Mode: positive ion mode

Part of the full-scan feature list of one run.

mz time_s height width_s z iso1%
186.965 183 2.4e1 4 - -
100.514 183 7.8e0 7 - -
114.079 183 4.1e0 5 - -
114.979 184 1.0e1 4 - -
169.991 185 9.1e0 5 - -
149.959 185 4.6e0 5 - -
128.955 186 3.0e1 14 - -
182.986 186 1.6e1 7 - -
140.967 186 5.1e0 8 - -
182.995 187 1.1e1 5 - -
155.006 187 2.5e1 4 - -
115.965 187 7.6e0 4 - -
111.992 189 8.1e0 4 - -
142.969 189 9.1e0 4 - -
111.024 191 2.3e1 17 - -
185.998 191 1.8e1 4 - -
146.065 192 1.7e1 3 - -
112.962 192 1.1e1 4 - -
130.972 193 2.7e1 7 - -
483.059 193 2.1e1 3 - -
158.008 194 1.0e1 4 - -
307.175 194 3.0e1 3 - -
167.075 194 4.1e0 3 - -
186.962 195 2.9e1 5 - -
562.247 196 2.9e1 3 - -
117.940 196 6.1e0 6 - -
112.022 197 1.2e1 5 - -
186.966 198 2.2e1 5 - -
100.512 198 9.1e0 9 - -
172.005 198 6.1e0 2 - -
143.965 198 1.1e1 4 - -
473.077 199 4.1e0 4 - -
115.970 202 1.2e1 4 - -
142.972 202 1.1e1 5 - -
145.095 202 5.1e0 4 - -
158.007 202 8.1e0 4 - -
159.971 202 8.1e0 3 - -
111.021 203 2.1e1 8 - -
599.169 203 1.9e1 5 - -
112.019 203 1.0e1 3 - -
